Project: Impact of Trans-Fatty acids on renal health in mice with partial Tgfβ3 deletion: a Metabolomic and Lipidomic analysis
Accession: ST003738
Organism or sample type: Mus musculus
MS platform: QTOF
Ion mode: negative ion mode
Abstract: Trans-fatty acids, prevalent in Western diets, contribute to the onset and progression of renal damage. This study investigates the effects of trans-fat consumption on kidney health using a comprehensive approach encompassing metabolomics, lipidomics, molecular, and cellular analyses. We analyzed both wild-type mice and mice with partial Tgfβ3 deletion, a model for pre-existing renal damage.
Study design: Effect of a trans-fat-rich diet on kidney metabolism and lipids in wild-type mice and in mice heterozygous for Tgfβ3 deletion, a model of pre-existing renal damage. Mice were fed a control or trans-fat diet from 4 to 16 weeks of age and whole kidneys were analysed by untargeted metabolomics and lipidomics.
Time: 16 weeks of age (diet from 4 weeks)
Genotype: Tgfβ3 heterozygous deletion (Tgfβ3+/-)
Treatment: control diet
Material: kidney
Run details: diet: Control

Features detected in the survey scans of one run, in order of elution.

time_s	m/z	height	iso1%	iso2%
1501	188.933	2.0e3	-	-
1501	201.894	9.9e2	-	-
1502	556.814	9.8e2	-	-
1503	680.057	1.2e3	-	-
1503	162.933	1.1e3	-	-
1503	355.028	9.4e2	-	-
1504	373.953	2.6e3	34	37
1504	254.933	1.6e3	-	-
1504	250.982	1.1e3	-	-
1504	328.956	1.1e3	-	-
1504	256.933	1.1e3	-	-
1506	353.857	1.5e3	-	-
1506	308.906	1.2e3	-	-
1506	196.920	9.5e2	-	-
1507	276.898	9.8e2	-	-
1509	304.983	1.2e3	-	-
1509	303.912	1.0e3	-	-
1510	148.917	1.6e3	-	-
1510	826.956	1.2e3	-	-
1511	974.933	1.0e3	-	-
1512	310.931	3.2e3	-	-
1512	712.957	1.4e3	-	-
1512	152.899	1.4e3	-	-
1512	372.900	1.4e3	-	-
1512	510.981	1.1e3	-	-
1512	124.934	1.0e3	-	-
1512	526.850	9.6e2	-	-
1513	250.145	1.4e3	-	-
1513	335.862	1.1e3	-	-
1513	576.973	1.1e3	-	-
1513	392.882	1.0e3	-	-
1513	574.968	1.0e3	-	-
1513	196.921	9.7e2	-	-
1513	240.061	9.4e2	-	-
1514	137.900	1.8e3	-	-
1514	354.980	1.2e3	-	-
1514	390.905	9.3e2	-	-
1515	336.861	2.7e3	-	-
1515	995.939	1.9e3	-	-
1515	305.863	1.9e3	-	-
1516	312.172	1.4e3	-	-
1516	762.953	1.3e3	-	-
1516	592.834	1.2e3	-	-
1516	266.151	1.1e3	-	-
1516	390.875	1.0e3	-	-
1516	881.946	9.5e2	-	-
1517	792.951	1.1e3	-	-
1517	174.997	9.9e2	-	-
1518	188.933	2.4e3	-	-
1518	900.948	1.2e3	-	-
1518	439.888	1.2e3	-	-
1518	806.971	1.2e3	-	-
1518	1045.935	1.1e3	-	-
1518	262.911	1.1e3	-	-
1518	460.212	9.4e2	-	-
1519	188.941	1.9e3	-	-
1520	351.907	1.0e3	-	-
1520	267.934	9.6e2	-	-
1521	250.941	1.1e3	-	-
1521	342.850	1.1e3	-	-
1521	418.846	9.5e2	-	-
1522	221.025	1.3e3	-	-
1522	152.900	1.1e3	-	-
1523	291.884	1.2e3	-	-
1523	204.891	1.0e3	-	-
1523	644.850	9.8e2	-	-
1524	254.934	1.5e3	-	-
1524	321.894	1.2e3	-	-
1524	393.894	9.4e2	-	-
1525	188.947	2.2e3	-	-
1525	297.901	1.0e3	-	-
1526	373.954	2.2e3	-	-
1526	328.956	1.1e3	-	-
1526	680.057	1.1e3	-	-
1526	459.001	1.0e3	-	-
1526	404.854	1.0e3	-	-
1526	181.992	9.8e2	-	-
1526	325.905	9.6e2	-	-
1527	606.038	1.4e3	-	-
1527	296.990	1.1e3	-	-
1528	556.813	1.0e3	-	-
1528	290.935	1.0e3	-	-
1529	270.976	1.1e3	-	-
1530	290.986	9.9e2	-	-
1531	876.952	1.0e3	-	-
1531	610.973	9.6e2	-	-
1531	660.972	9.3e2	-	-
1532	188.933	1.9e3	-	-
1532	143.938	1.6e3	-	-
1534	226.966	3.2e3	-	-
1534	148.950	1.0e3	-	-
1535	276.895	1.0e3	-	-
1535	656.962	9.7e2	-	-
1536	269.131	1.1e3	-	-
1536	57.961	1.0e3	-	-
1536	862.944	9.9e2	-	-
1536	305.915	9.6e2	-	-
1537	330.895	1.6e3	-	-
1537	824.944	1.4e3	-	-
1537	191.001	1.1e3	-	-
1537	123.006	1.1e3	-	-
1537	392.887	9.8e2	-	-
1537	744.778	9.7e2	-	-
1539	624.962	9.8e2	-	-
1539	185.925	9.5e2	-	-
1539	484.828	9.4e2	-	-
1540	324.888	1.8e3	-	-
1540	376.928	1.1e3	-	-
1540	466.829	9.9e2	-	-
1541	620.779	1.2e3	-	-
1541	233.943	1.2e3	-	-
1541	666.837	1.1e3	-	-
1542	305.861	1.7e3	-	-
1542	480.815	1.2e3	-	-
1542	84.939	1.1e3	-	-
1542	390.875	1.1e3	-	-
1542	624.795	1.0e3	-	-
1543	90.905	3.3e3	-	-
1543	303.913	1.0e3	-	-
1544	545.969	1.0e3	-	-
1544	404.976	9.4e2	-	-
1545	275.905	1.9e3	-	-
1545	365.890	1.2e3	-	-
1545	340.985	1.1e3	-	-
1546	392.885	9.9e2	-	-
1547	373.954	2.4e3	29	55
1547	462.976	1.3e3	-	-
1547	225.897	1.2e3	-	-
1547	606.038	1.1e3	-	-
1547	190.887	1.1e3	-	-
1547	184.888	1.0e3	-	-
1548	521.775	1.5e3	-	-
1548	223.948	1.0e3	-	-
1549	299.934	1.6e3	-	-
1549	328.956	1.2e3	-	-
1550	459.000	9.7e2	-	-
1551	236.927	1.2e3	-	-
1551	178.953	1.1e3	-	-
1551	118.898	9.5e2	-	-
1551	257.919	9.4e2	-	-
1552	233.938	9.3e2	-	-
1553	188.947	2.2e3	-	-
1553	188.933	2.0e3	-	-
1553	542.823	1.1e3	-	-
1553	200.986	9.6e2	-	-
1554	530.866	1.3e3	-	-
1554	224.996	9.6e2	-	-
1555	660.820	1.2e3	-	-
1556	344.864	1.3e3	-	-
1556	874.941	1.1e3	-	-
1557	473.284	1.2e3	-	-
1557	812.948	1.2e3	-	-
1557	602.793	1.1e3	-	-
1557	367.903	9.6e2	-	-
1558	116.986	1.6e3	-	-
1558	97.946	1.5e3	-	-
1558	592.835	1.2e3	-	-
1558	236.930	1.2e3	-	-
1558	924.937	1.1e3	-	-
1559	776.959	1.3e3	-	-
1559	297.827	1.1e3	-	-
1559	225.897	1.1e3	-	-
1559	290.933	1.0e3	-	-
1559	510.980	1.0e3	-	-
1559	608.806	9.9e2	-	-
1560	191.931	1.9e3	-	-
1560	128.932	1.4e3	-	-
1560	466.827	1.1e3	-	-
1560	184.920	1.1e3	-	-
1560	397.227	9.7e2	-	-
1560	842.948	9.6e2	-	-
1561	950.945	1.2e3	-	-
1561	297.901	1.0e3	-	-
1561	404.854	9.5e2	-	-
1562	378.981	1.0e3	-	-
1563	171.875	1.1e3	-	-
1564	618.783	1.0e3	-	-
1564	728.807	9.4e2	-	-
1565	233.945	1.1e3	-	-
1565	267.934	1.1e3	-	-
1566	152.898	1.5e3	-	-
1566	184.888	1.0e3	-	-
1566	272.961	9.5e2	-	-
1567	170.911	1.7e3	-	-
1567	246.936	1.3e3	-	-
1567	321.892	1.1e3	-	-
1567	194.951	1.0e3	-	-
1567	418.847	9.8e2	-	-
1568	236.948	1.0e3	-	-
1569	141.889	1.6e3	-	-
1569	308.907	9.4e2	-	-
1570	166.866	1.3e3	-	-
1570	166.923	1.2e3	-	-
1571	374.954	1.1e3	-	-
1572	754.075	1.0e3	69	-
1572	459.002	1.0e3	-	-
1573	256.935	1.2e3	-	-
1573	229.917	9.9e2	-	-
1574	328.956	1.3e3	-	-
1574	666.835	9.4e2	-	-
1575	219.951	1.5e3	-	-
1575	392.881	9.4e2	-	-
1576	250.145	1.1e3	-	-
1576	355.028	1.0e3	-	-
1576	480.879	9.3e2	-	-
1577	116.986	1.4e3	-	-
1577	144.870	9.6e2	-	-
1578	489.827	1.2e3	-	-
1578	508.874	1.2e3	-	-
1579	393.172	1.4e3	-	-
1580	233.945	1.2e3	-	-
1580	243.890	1.2e3	-	-
1580	308.906	9.3e2	-	-
1581	148.950	1.1e3	-	-
1581	239.947	1.1e3	-	-
1581	608.805	1.1e3	-	-
1582	118.980	2.2e3	-	-
1582	191.931	1.8e3	-	-
1582	164.836	1.1e3	-	-
1582	560.977	1.1e3	-	-
1583	160.842	2.8e3	-	-
1583	339.875	1.4e3	-	-
1583	1049.934	1.0e3	-	-
1583	478.824	1.0e3	-	-
1583	318.891	9.7e2	-	-
1584	556.815	1.0e3	-	-
1585	390.875	1.1e3	-	-
1586	218.985	1.5e3	-	-
1586	236.928	1.3e3	-	-
1586	291.884	1.2e3	-	-
1586	367.900	1.1e3	-	-
1587	474.192	1.0e3	-	-
1588	336.864	2.7e3	-	-
1588	545.970	1.1e3	-	-
1589	188.942	2.1e3	-	-
1589	162.933	1.2e3	-	-
1589	137.873	1.0e3	-	-
1590	129.867	3.1e3	-	-
1590	392.886	9.8e2	-	-
1591	201.894	1.1e3	-	-
1592	248.937	1.2e3	-	-
1592	344.861	1.1e3	-	-
1592	165.041	1.1e3	-	-
1592	576.973	9.8e2	-	-
1593	148.917	1.6e3	-	-
1593	411.880	9.8e2	-	-
1594	296.990	1.0e3	-	-
1594	256.935	1.0e3	-	-
1594	452.849	9.4e2	-	-
1595	236.948	1.1e3	-	-
1596	295.987	1.1e3	-	-
1596	144.870	1.1e3	-	-
1596	56.943	9.7e2	-	-
1597	219.951	1.5e3	-	-
1597	328.956	1.5e3	-	-
1597	523.778	1.1e3	-	-
1597	301.932	1.0e3	-	-
1597	342.844	1.0e3	-	-
1597	548.800	9.8e2	-	-
1597	367.904	9.7e2	-	-
1598	305.861	1.5e3	-	-
1598	374.955	1.1e3	-	-
1599	321.895	1.1e3	-	-
1599	579.808	9.7e2	-	-
1600	355.028	1.4e3	-	-
1601	297.901	1.0e3	-	-
1602	781.953	1.5e3	-	-
1602	616.786	9.5e2	-	-
1602	225.915	9.5e2	-	-
1602	229.917	9.4e2	-	-
1603	191.948	2.1e3	-	-
1603	371.900	1.1e3	-	-
1603	376.928	1.0e3	-	-
1605	257.919	9.9e2	-	-
1606	162.839	2.7e3	-	-
1606	170.988	1.5e3	-	-
1606	178.911	1.4e3	-	-
1606	191.001	1.2e3	-	-
1607	147.893	1.3e3	-	-
1607	756.955	1.1e3	-	-
1607	124.934	1.0e3	-	-
1608	290.933	1.1e3	-	-
1609	188.947	1.9e3	-	-
1609	57.961	1.2e3	-	-
1610	462.977	1.0e3	-	-
1610	439.891	1.0e3	-	-
1610	297.827	9.9e2	-	-
1610	390.876	9.7e2	-	-
1610	305.916	9.5e2	-	-
1610	340.203	9.4e2	-	-
1612	152.898	1.8e3	-	-
1612	446.905	1.5e3	-	-
1612	266.151	1.2e3	-	-
1612	344.863	1.1e3	-	-
1612	143.949	1.0e3	-	-
1612	831.949	1.0e3	-	-
1613	94.917	2.6e3	-	-
1613	188.933	2.0e3	-	-
1613	262.911	1.3e3	-	-
1613	539.896	1.1e3	-	-
1613	269.131	1.1e3	-	-
1613	666.838	1.0e3	-	-
1613	466.831	9.9e2	-	-
1614	306.911	1.5e3	-	-
1614	166.866	9.9e2	-	-
1614	184.920	9.6e2	-	-
1615	276.898	1.2e3	-	-
1615	560.978	9.9e2	-	-
1616	270.977	9.9e2	-	-
1617	175.910	1.2e3	-	-
1617	224.907	9.7e2	-	-
1618	233.944	1.3e3	-	-
1618	321.892	1.3e3	-	-
1618	342.850	1.2e3	-	-
1618	494.869	9.8e2	-	-
1619	148.947	1.1e3	-	-
1620	122.931	2.2e3	-	-
1621	290.936	1.2e3	-	-
1621	305.914	1.0e3	-	-
1622	160.976	2.2e3	-	-
1622	367.903	9.9e2	-	-
1622	194.951	9.4e2	-	-
1623	250.941	9.9e2	-	-
1623	318.891	9.8e2	-	-
1624	233.930	1.2e3	-	-
1624	392.880	1.0e3	-	-
1625	205.985	1.0e3	-	-
1626	172.909	1.2e3	-	-
1627	1049.934	9.4e2	-	-
1628	792.951	1.2e3	-	-
1629	250.145	1.0e3	-	-
1630	248.882	1.3e3	-	-
1632	188.933	2.1e3	-	-
1632	670.779	1.0e3	-	-
1632	144.922	9.9e2	-	-
1633	188.946	2.1e3	-	-
1633	305.863	1.9e3	-	-
1633	342.850	1.2e3	-	-
1633	276.893	1.1e3	-	-
1633	290.934	1.1e3	-	-
1633	166.866	1.0e3	-	-
1633	666.835	1.0e3	-	-
1633	954.102	9.3e2	-	-
1635	310.859	1.2e3	-	-
1635	154.991	1.1e3	-	-
1635	297.828	1.0e3	-	-
1635	744.779	9.6e2	-	-
1636	217.952	1.3e3	-	-
1637	306.909	1.5e3	-	-
1637	164.837	1.1e3	-	-
1639	194.950	9.6e2	-	-
1640	604.800	9.6e2	-	-
1640	56.964	9.6e2	-	-
1641	351.906	1.1e3	-	-
1642	688.954	1.2e3	-	-
1642	530.867	1.1e3	-	-
1643	608.806	1.0e3	-	-
1643	392.887	9.5e2	-	-
1644	550.799	1.2e3	-	-
1644	308.906	1.1e3	-	-
1645	336.866	2.3e3	-	-
1645	295.989	1.1e3	-	-
1645	474.842	1.1e3	-	-
1645	542.824	1.1e3	-	-
1645	340.204	1.0e3	-	-
1645	624.798	1.0e3	-	-
1645	171.876	1.0e3	-	-
1646	294.953	1.8e3	-	-
1647	148.952	1.1e3	-	-
1647	296.989	9.7e2	-	-
1647	674.957	9.4e2	-	-
1648	229.917	9.8e2	-	-
1648	239.947	9.5e2	-	-
1649	336.876	1.9e3	-	-
1649	88.934	1.1e3	-	-
1650	175.910	1.1e3	-	-
1650	95.953	9.9e2	-	-
1651	418.847	1.2e3	-	-
1651	190.888	1.2e3	-	-
1651	404.854	1.1e3	-	-
1652	233.945	1.5e3	-	-
1652	152.898	1.4e3	-	-
1653	296.991	1.0e3	-	-
1654	336.860	2.5e3	-	-
1654	335.862	1.2e3	-	-
1654	305.876	1.1e3	-	-
1656	233.931	1.4e3	-	-
1656	236.947	1.1e3	-	-
1658	295.990	1.3e3	-	-
1658	376.948	1.1e3	-	-
1659	412.998	1.1e3	-	-
1659	303.912	1.0e3	-	-
1659	57.962	1.0e3	-	-
1660	291.882	1.2e3	-	-
1660	404.859	1.1e3	-	-
1660	304.983	1.0e3	-	-
1660	255.939	9.5e2	-	-
1661	184.920	1.0e3	-	-
1662	248.883	1.5e3	-	-
1662	476.830	1.3e3	-	-
